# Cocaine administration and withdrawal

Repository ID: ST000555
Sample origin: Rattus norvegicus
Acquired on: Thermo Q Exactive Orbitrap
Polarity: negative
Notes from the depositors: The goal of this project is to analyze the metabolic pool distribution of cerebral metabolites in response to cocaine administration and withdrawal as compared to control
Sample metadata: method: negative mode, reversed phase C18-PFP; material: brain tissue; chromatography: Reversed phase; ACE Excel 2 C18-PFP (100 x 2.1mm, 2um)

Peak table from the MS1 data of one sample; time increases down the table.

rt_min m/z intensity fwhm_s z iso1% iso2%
4.91 241.2 2.5e5 3 1 17 -
4.91 215.2 4.4e4 2 - - -
4.93 171.2 5.7e4 2 - - -
4.93 297.2 4.3e4 2 1 17 17
4.94 422.2 1.1e5 2 1 31 9
4.99 514.3 1.3e5 2 - - -
5.00 379.3 2.5e6 2 1 20 8
5.00 781.4 1.6e5 2 1 40 19
5.00 243.2 1.4e5 2 1 16 -
5.00 759.0 1.2e5 2 - - -
5.00 401.3 4.8e4 2 1 32 -
5.01 241.2 1.5e5 2 1 21 -
5.01 809.5 4.9e4 1 1 51 -
5.02 407.4 4.5e5 2 1 28 5
5.02 491.0 6.7e4 2 1 20 -
5.02 223.2 7.1e4 2 1 14 -
5.02 447.2 4.5e4 2 - - -
5.03 279.2 5.3e4 2 1 13 -
5.03 316.2 4.5e4 4 - - -
5.05 243.2 6.0e5 2 1 15 -
5.06 112.0 1.6e5 188 - - -
5.07 221.2 1.7e6 2 1 16 -
5.07 269.2 2.1e5 5 1 18 -
5.07 267.0 4.1e4 2 - - -
5.07 277.2 4.7e5 1 1 18 -
5.07 255.2 1.3e5 2 1 14 -
5.07 197.1 1.2e5 2 1 16 -
5.07 327.3 7.3e4 2 1 20 -
5.10 249.2 2.6e5 2 1 17 -
5.11 315.3 4.3e4 2 - - -
5.13 241.3 9.6e4 2 1 17 -
5.13 271.3 3.4e5 3 1 22 -
5.13 317.2 2.5e5 2 1 18 15
5.13 295.3 2.1e5 3 1 23 -
5.13 659.4 6.1e4 2 1 40 -
5.14 635.3 3.4e5 2 1 29 6
5.14 657.3 1.2e5 2 1 31 -
5.14 448.4 5.4e4 2 1 33 -
5.15 267.2 5.1e4 2 - - -
5.16 223.2 2.7e6 1 1 16 2
